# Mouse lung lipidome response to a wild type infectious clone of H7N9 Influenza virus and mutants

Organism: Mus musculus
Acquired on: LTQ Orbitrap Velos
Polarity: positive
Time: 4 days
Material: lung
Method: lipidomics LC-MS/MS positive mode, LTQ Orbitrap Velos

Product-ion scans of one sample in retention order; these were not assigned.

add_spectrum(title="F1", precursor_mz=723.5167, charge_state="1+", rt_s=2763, peaks=[
    (664.469, 37),
    (650.563, 5),
    (613.165, 5),
    (540.475, 100),
    (364.268, 6),
    (309.315, 5),
    (185.077, 9),
    (184.073, 31),
    (150.059, 5),
    (146.982, 16)
])

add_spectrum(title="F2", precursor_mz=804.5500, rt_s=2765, peaks=[
    (786.671, 19),
    (741.193, 5),
    (703.496, 5),
    (619.680, 10),
    (605.539, 3),
    (503.226, 4),
    (429.161, 3),
    (281.158, 2),
    (222.023, 5),
    (184.016, 100)
])

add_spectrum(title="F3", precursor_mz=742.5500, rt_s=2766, peaks=[
    (725.708, 7),
    (724.695, 29),
    (697.406, 100),
    (684.516, 9),
    (683.503, 29),
    (682.742, 7),
    (679.593, 6),
    (649.540, 13),
    (601.596, 51),
    (183.996, 54)
])

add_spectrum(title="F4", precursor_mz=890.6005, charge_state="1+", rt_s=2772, peaks=[
    (872.798, 70),
    (858.560, 31),
    (832.562, 25),
    (830.737, 26),
    (813.121, 25),
    (770.539, 24),
    (705.685, 100),
    (651.612, 36),
    (633.683, 88),
    (258.081, 41)
])

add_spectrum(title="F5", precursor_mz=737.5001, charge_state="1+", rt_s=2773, peaks=[
    (737.507, 4),
    (596.476, 4),
    (565.500, 13),
    (564.501, 3),
    (186.078, 11),
    (185.210, 3),
    (185.077, 23),
    (184.073, 100),
    (124.999, 4),
    (118.050, 28)
])

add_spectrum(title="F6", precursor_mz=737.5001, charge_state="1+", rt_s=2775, peaks=[
    (719.644, 26),
    (674.781, 15),
    (620.573, 11),
    (596.530, 100),
    (595.632, 10),
    (565.605, 51),
    (552.626, 21),
    (551.545, 8),
    (186.178, 6),
    (184.055, 22)
])

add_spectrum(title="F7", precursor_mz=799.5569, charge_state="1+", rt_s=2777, peaks=[
    (781.612, 100),
    (763.700, 20),
    (741.532, 28),
    (740.638, 24),
    (627.551, 19),
    (614.571, 88),
    (581.513, 23),
    (552.619, 85),
    (551.630, 27),
    (184.022, 53)
])

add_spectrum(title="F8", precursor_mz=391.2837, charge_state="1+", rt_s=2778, peaks=[
    (373.320, 10),
    (279.789, 2),
    (279.077, 100),
    (260.941, 24),
    (166.996, 17),
    (148.955, 96),
    (113.086, 36)
])

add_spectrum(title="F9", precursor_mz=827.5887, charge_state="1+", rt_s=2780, peaks=[
    (809.444, 8),
    (782.486, 33),
    (768.479, 7),
    (767.472, 8),
    (584.217, 4),
    (583.503, 100),
    (542.286, 30),
    (496.273, 8),
    (361.249, 15),
    (324.241, 28)
])

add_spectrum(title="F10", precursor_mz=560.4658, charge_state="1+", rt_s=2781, peaks=[
    (551.660, 10),
    (543.534, 15),
    (542.447, 65),
    (515.426, 23),
    (497.394, 25),
    (479.516, 14),
    (462.539, 10),
    (461.392, 100),
    (361.326, 24),
    (151.058, 7)
])

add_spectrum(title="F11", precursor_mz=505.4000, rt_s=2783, peaks=[
    (505.396, 13),
    (489.207, 18),
    (488.269, 10),
    (487.563, 32),
    (460.139, 44),
    (417.095, 29),
    (343.042, 9),
    (283.042, 100),
    (282.152, 37),
    (281.077, 76)
])

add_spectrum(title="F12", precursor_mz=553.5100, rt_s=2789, peaks=[
    (536.007, 21),
    (504.202, 10),
    (241.149, 22),
    (240.199, 100),
    (239.211, 88),
    (222.188, 10),
    (221.252, 11),
    (137.071, 11),
    (125.151, 7),
    (123.078, 13)
])

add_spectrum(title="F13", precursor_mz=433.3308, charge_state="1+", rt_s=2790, peaks=[
    (415.333, 20),
    (322.933, 30),
    (320.903, 44),
    (307.181, 25),
    (293.155, 32),
    (289.086, 100),
    (275.084, 97),
    (141.067, 65),
    (127.086, 53),
    (85.122, 31)
])

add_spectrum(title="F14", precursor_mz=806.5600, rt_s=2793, peaks=[
    (788.657, 12),
    (705.484, 6),
    (704.569, 6),
    (621.577, 6),
    (589.532, 10),
    (422.262, 6),
    (221.927, 8),
    (185.957, 6),
    (184.969, 20),
    (183.974, 100)
])

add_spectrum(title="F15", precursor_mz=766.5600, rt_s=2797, peaks=[
    (749.478, 2),
    (625.518, 7),
    (511.239, 8),
    (489.256, 6),
    (375.251, 3),
    (341.306, 7),
    (216.986, 4),
    (198.974, 65),
    (184.073, 100),
    (100.112, 2)
])

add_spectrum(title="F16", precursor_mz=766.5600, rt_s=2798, peaks=[
    (749.565, 22),
    (748.597, 33),
    (643.532, 22),
    (625.539, 100),
    (613.596, 22),
    (549.506, 14),
    (511.235, 38),
    (375.250, 11),
    (198.873, 92),
    (184.014, 22)
])

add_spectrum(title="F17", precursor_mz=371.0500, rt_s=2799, peaks=[
    (355.109, 37),
    (353.094, 26),
    (329.020, 100),
    (311.019, 8),
    (295.063, 12),
    (259.176, 40),
    (241.230, 11),
    (194.991, 25),
    (147.009, 10),
    (129.056, 11)
])

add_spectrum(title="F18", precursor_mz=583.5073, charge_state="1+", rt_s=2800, peaks=[
    (565.646, 60),
    (534.230, 68),
    (520.520, 17),
    (509.588, 21),
    (491.541, 31),
    (285.217, 22),
    (279.283, 100),
    (269.274, 22),
    (267.281, 10),
    (237.114, 16)
])

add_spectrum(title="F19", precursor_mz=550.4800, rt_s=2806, peaks=[
    (532.529, 12),
    (368.321, 2),
    (351.413, 2),
    (350.336, 100),
    (270.238, 46),
    (239.172, 14)
])

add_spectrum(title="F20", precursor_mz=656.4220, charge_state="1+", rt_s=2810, peaks=[
    (611.364, 15),
    (555.302, 63),
    (499.239, 100),
    (443.177, 5)
])

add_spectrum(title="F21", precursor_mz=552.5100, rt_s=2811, peaks=[
    (535.783, 5),
    (535.074, 100),
    (519.159, 5),
    (503.105, 62),
    (352.381, 6),
    (351.356, 7),
    (240.166, 20),
    (239.164, 42),
    (237.106, 7),
    (221.253, 6)
])

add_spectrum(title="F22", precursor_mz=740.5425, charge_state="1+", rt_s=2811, peaks=[
    (723.591, 5),
    (722.559, 21),
    (696.567, 4),
    (695.477, 100),
    (677.553, 10),
    (659.556, 6),
    (647.594, 16),
    (639.470, 10),
    (599.565, 24),
    (377.401, 6)
])

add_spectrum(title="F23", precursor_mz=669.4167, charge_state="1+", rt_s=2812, peaks=[
    (651.546, 51),
    (624.504, 65),
    (623.631, 34),
    (613.343, 36),
    (611.382, 100),
    (606.531, 63),
    (564.261, 44),
    (484.479, 38),
    (432.111, 57),
    (195.048, 31)
])

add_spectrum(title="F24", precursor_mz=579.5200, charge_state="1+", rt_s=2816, peaks=[
    (505.605, 21),
    (322.273, 21),
    (267.219, 35),
    (266.227, 100),
    (265.215, 64),
    (248.185, 20),
    (247.197, 16),
    (241.178, 14),
    (240.182, 50),
    (239.184, 37)
])

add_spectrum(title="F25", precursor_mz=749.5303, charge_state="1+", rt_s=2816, peaks=[
    (731.648, 74),
    (691.531, 12),
    (690.573, 32),
    (651.508, 22),
    (578.545, 61),
    (577.409, 100),
    (564.641, 11),
    (364.227, 17),
    (185.004, 11),
    (184.061, 48)
])

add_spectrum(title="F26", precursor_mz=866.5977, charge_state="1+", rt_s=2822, peaks=[
    (848.741, 39),
    (808.700, 16),
    (803.188, 30),
    (785.743, 21),
    (765.623, 44),
    (681.575, 96),
    (627.626, 15),
    (609.621, 100),
    (577.406, 23),
    (257.951, 85)
])

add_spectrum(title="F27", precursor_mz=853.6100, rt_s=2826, peaks=[
    (808.543, 29),
    (609.536, 100),
    (568.346, 12),
    (542.294, 14),
    (522.385, 3),
    (496.434, 5),
    (387.285, 6),
    (361.259, 7),
    (350.343, 13),
    (324.285, 12)
])

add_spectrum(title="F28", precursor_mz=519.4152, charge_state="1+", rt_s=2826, peaks=[
    (503.222, 14),
    (502.549, 24),
    (501.430, 100),
    (500.527, 45),
    (483.426, 13),
    (474.374, 86),
    (459.387, 15),
    (456.363, 15),
    (414.960, 13),
    (281.018, 29)
])

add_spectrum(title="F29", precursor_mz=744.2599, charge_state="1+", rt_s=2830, peaks=[
    (684.558, 7),
    (681.139, 32),
    (667.021, 41),
    (651.076, 6),
    (445.071, 44),
    (429.040, 100),
    (371.081, 27),
    (355.041, 23),
    (296.995, 8),
    (280.966, 11)
])

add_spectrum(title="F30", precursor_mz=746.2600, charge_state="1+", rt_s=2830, peaks=[
    (575.502, 23),
    (575.146, 3),
    (499.221, 4),
    (462.897, 3),
    (401.877, 2),
    (214.128, 3),
    (195.003, 18),
    (184.073, 100),
    (109.100, 3),
    (104.105, 3)
])
